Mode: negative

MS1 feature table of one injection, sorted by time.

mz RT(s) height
183.007 538 1.4e1
172.828 538 1.4e1
870.240 538 1.2e1
510.020 538 4.3e1
556.004 538 2.0e1
163.897 538 5.1e0
520.050 539 3.9e1
174.877 539 1.3e1
103.919 539 1.3e1
486.086 539 1.1e1
513.045 539 7.1e0
102.945 540 2.1e1
134.986 540 1.2e1
157.869 540 7.1e0
206.970 540 1.9e1
647.315 540 1.0e1
195.812 540 9.1e0
217.856 540 8.1e0
162.836 541 1.7e1
172.831 541 1.2e1
197.813 541 1.7e1
144.920 541 1.3e1
553.997 541 4.1e0
199.806 542 1.1e1
161.871 542 8.1e0
127.869 542 2.5e1
197.808 542 1.5e1
117.928 543 2.0e1
195.806 543 1.4e1
630.010 543 7.1e0
164.836 544 1.0e1
532.094 544 1.7e1
647.010 544 1.6e1
129.871 544 8.1e0
141.865 546 1.3e1
205.839 546 8.1e0
405.256 546 1.8e1
125.927 547 1.4e1
168.840 547 1.4e1
171.886 547 5.1e0
162.980 548 1.3e1
178.976 548 1.0e1
114.930 548 6.7e0
183.008 549 1.3e1
173.872 549 8.1e0
102.948 549 2.2e1
164.836 549 9.1e0
159.877 549 7.1e0
134.891 550 2.2e1
217.858 550 8.1e0
187.845 550 7.1e0
112.983 550 7.1e0
134.989 550 7.3e0
122.892 550 7.1e0
151.875 551 1.0e1
199.796 551 8.1e0
141.868 552 1.3e1
125.874 552 4.0e1
145.924 552 1.1e1
123.903 552 8.1e0
168.981 552 4.1e0
531.079 553 4.2e1
151.881 553 7.1e0
173.871 554 1.4e1
100.931 555 2.4e1
183.012 555 1.3e1
528.088 555 1.2e1
165.852 555 6.1e0
647.315 555 5.1e0
115.919 555 4.7e1
492.069 555 3.0e0
141.867 556 1.1e1
520.059 556 1.2e1
486.082 556 5.1e0
162.837 557 3.0e1
510.018 557 1.7e1
206.974 557 1.6e1
236.103 557 1.5e1
114.934 557 1.3e1
118.992 557 7.0e0
531.084 557 4.4e1
405.252 557 1.3e1
103.921 558 1.5e1
151.874 558 8.1e0
143.866 558 6.1e0
163.856 558 1.1e1
647.022 559 1.1e1
501.128 559 1.1e1
146.941 559 9.6e0
207.829 559 8.1e0
215.867 559 6.1e0
325.175 559 5.1e0
197.805 560 2.1e1
159.860 560 9.1e0
136.900 560 5.1e0
528.080 560 1.2e1
522.057 560 7.1e0
187.853 561 6.1e0
126.930 562 5.1e0
134.896 562 1.6e1
134.985 562 1.4e1
122.896 562 1.0e1
195.809 563 1.7e1
134.888 563 1.7e1
174.830 563 6.8e0
164.836 564 1.2e1
114.930 564 1.0e1
252.821 564 3.0e0
127.869 565 2.8e1
100.930 565 2.2e1
187.976 565 9.1e0
221.148 565 6.1e0
197.808 565 2.2e1
170.840 565 1.3e1
134.987 565 1.2e1
135.899 565 1.0e1
144.921 566 1.1e1
186.870 566 5.1e0
157.869 566 1.0e1
141.865 567 1.2e1
134.892 567 1.7e1
136.891 567 1.1e1
172.874 567 6.7e0
144.874 567 5.1e0
368.973 568 3.6e1
172.830 568 1.7e1
178.981 568 1.0e1
126.880 568 6.7e0
344.862 568 3.0e0
143.860 569 7.1e0
188.850 569 6.7e0
197.803 569 2.2e1
183.013 569 1.5e1
179.842 569 1.0e1
173.865 570 9.1e0
113.924 570 3.7e0
117.928 571 2.4e1
170.834 571 1.5e1
103.917 571 1.4e1
125.931 571 1.0e1
159.858 571 7.1e0
163.851 571 1.4e1
144.921 571 7.8e0
170.872 571 6.0e0
168.841 572 1.2e1
196.882 572 2.0e0
102.945 572 2.4e1
405.264 573 2.5e1
145.927 573 1.4e1
163.870 573 1.3e1
136.890 573 1.1e1
118.992 573 1.0e1
171.831 573 3.0e0
221.138 573 2.0e0
368.966 574 2.7e1
206.969 574 1.5e1
199.853 574 9.1e0
129.865 574 7.1e0
227.792 574 2.0e0
100.932 574 2.9e1
118.933 574 9.1e0
112.979 574 5.1e0
909.402 574 2.0e0
164.846 575 6.1e0
176.828 575 5.1e0
828.490 575 2.0e0
103.922 575 1.9e1
128.924 575 5.1e0
225.789 575 2.0e0
183.015 576 1.9e1
177.844 576 9.1e0
406.264 576 7.1e0
114.931 576 1.1e1
265.142 576 1.0e1
151.879 576 8.9e0
190.922 576 7.1e0
174.824 577 6.1e0
183.850 577 3.0e0
173.922 577 3.0e0
755.494 577 2.0e0
218.861 577 5.1e0
144.872 577 3.0e0
339.196 578 1.1e1
125.923 578 1.1e1
118.993 578 5.1e0
203.841 578 4.1e0
660.678 578 2.0e0
102.945 578 2.2e1
160.844 579 2.3e1
118.988 579 9.1e0
208.847 579 4.1e0
118.949 579 3.0e0
137.007 579 3.8e1
162.978 579 1.2e1
153.865 579 5.1e0
127.869 580 2.4e1
155.864 580 4.1e0
129.933 580 2.0e0
208.818 580 5.1e0
1845.771 581 2.0e0
146.937 581 1.5e1
199.802 582 1.5e1
127.866 582 2.2e1
406.260 582 6.1e0
681.556 582 2.0e0
162.839 583 2.6e1
187.976 583 1.1e1
172.832 584 1.6e1
205.837 584 1.1e1
113.926 584 4.3e0
273.793 584 3.0e0
112.986 584 8.1e0
218.866 585 8.1e0
143.861 585 8.1e0
157.865 585 7.5e0
143.983 585 4.1e0
197.808 586 3.2e1
122.894 586 7.1e0
195.805 587 1.9e1
150.910 587 6.1e0
170.835 587 1.8e1
179.846 587 9.1e0
101.932 587 7.7e0
135.897 588 8.1e0
134.890 588 2.1e1
123.898 588 5.1e0
163.842 590 9.5e0
117.926 590 2.7e1
127.868 591 3.0e1
485.270 591 2.2e1
144.921 591 1.1e1
532.274 591 8.1e0
249.184 591 1.6e1
101.937 591 8.0e0
134.991 591 7.1e0
172.835 593 1.5e1
173.863 593 1.3e1
405.271 593 3.3e1
127.871 593 2.4e1
339.203 594 1.5e1
199.806 594 1.9e1
197.804 595 3.0e1
180.857 595 9.1e0
208.834 595 4.1e0
241.806 595 2.0e0
118.990 596 9.5e0
155.863 596 5.1e0
157.868 596 6.1e0
147.886 596 5.1e0
190.930 596 5.1e0
172.829 597 1.7e1
159.870 597 1.3e1
187.979 597 7.1e0
126.882 597 7.1e0
100.932 597 2.0e1
134.986 597 1.4e1
129.872 597 5.1e0
215.860 597 5.1e0
217.859 598 8.4e0
155.860 598 5.4e0
134.894 598 2.1e1
485.278 598 1.8e1
180.867 598 7.1e0
123.903 599 6.6e0
183.012 599 1.5e1
171.888 599 7.1e0
365.229 599 3.0e0
102.947 600 2.9e1
103.919 600 1.4e1
146.936 600 1.3e1
485.269 600 2.1e1
143.991 601 6.1e0
168.836 602 1.4e1
176.834 602 9.1e0
178.974 602 9.1e0
118.990 602 8.1e0
155.866 602 8.1e0
162.976 602 1.1e1
160.841 603 3.5e1
170.832 603 2.0e1
172.829 603 1.6e1
178.979 603 1.1e1
190.923 603 8.1e0
168.979 603 3.0e0
127.869 604 3.2e1
143.865 604 8.1e0
125.923 604 1.6e1
339.193 604 1.5e1
173.869 604 1.1e1
216.850 604 6.3e0
265.151 604 5.7e0
174.869 605 1.7e1
134.984 605 9.4e0
174.826 605 9.1e0
114.931 606 1.2e1
112.985 606 9.1e0
207.837 606 8.0e0
165.861 606 6.0e0
197.807 606 3.1e1
195.813 607 2.4e1
104.928 608 4.1e0
206.970 608 2.0e1
153.869 608 1.3e1
170.828 609 1.9e1
118.925 609 1.2e1
352.859 609 4.1e0
125.869 609 3.1e1
151.876 609 9.1e0
157.862 609 6.1e0
145.929 610 1.1e1
123.902 610 8.1e0
141.867 610 1.8e1
721.366 610 1.0e1
144.927 610 6.1e0
100.929 611 2.4e1
114.939 611 1.4e1
103.921 611 1.2e1
205.835 611 1.1e1
179.840 611 7.8e0
171.868 611 4.1e0
115.920 612 4.9e1
722.353 612 1.0e1
127.870 613 3.0e1
173.868 613 1.3e1
162.985 614 1.2e1
146.933 614 8.1e0
128.925 614 4.7e0
125.873 614 3.9e1
137.005 614 3.4e1
117.927 614 2.9e1
127.866 614 2.2e1
170.831 615 2.1e1
197.856 615 5.1e0
270.853 615 4.1e0
135.898 616 8.2e0
118.987 616 9.9e0
201.847 616 6.1e0
206.828 616 5.1e0
134.894 617 1.8e1
161.868 617 1.2e1
144.927 617 7.0e0
117.929 618 2.0e1
176.839 618 7.6e0
126.931 618 3.0e0
162.977 618 1.8e1
159.870 618 1.4e1
183.012 618 1.3e1
123.901 618 7.1e0
180.865 619 8.1e0
185.885 619 4.1e0
102.948 619 2.2e1
164.835 619 1.3e1
143.863 619 1.1e1
174.825 619 1.0e1
189.858 619 8.1e0
206.967 620 1.3e1
118.930 620 1.2e1
125.875 621 3.8e1
146.935 621 1.2e1
174.831 621 9.1e0
722.378 621 4.1e0
249.153 622 2.1e1
134.989 622 1.6e1
136.889 622 1.2e1
115.918 622 4.8e1
137.007 623 3.9e1
197.808 623 3.7e1
145.863 623 2.0e0
405.268 624 2.9e1
195.811 624 2.9e1
163.856 624 1.6e1
125.924 624 1.4e1
168.831 624 1.2e1
179.841 624 8.1e0
125.870 625 3.6e1
114.935 625 1.3e1
153.870 625 8.1e0
187.981 625 6.1e0
112.987 626 9.1e0
151.877 626 1.1e1
187.850 626 5.1e0
117.926 627 2.5e1
141.862 627 9.1e0
160.840 628 4.2e1
162.836 628 2.8e1
339.200 628 1.2e1
125.932 628 1.0e1
405.260 629 3.3e1
134.895 629 2.4e1
170.833 629 2.4e1
103.915 629 9.2e0
134.996 629 9.1e0
138.012 629 3.0e0
113.927 630 7.1e0
429.787 631 4.1e0
141.867 631 1.7e1
180.890 631 5.1e0
675.361 632 1.7e1
135.908 632 3.0e0
197.808 633 4.1e1
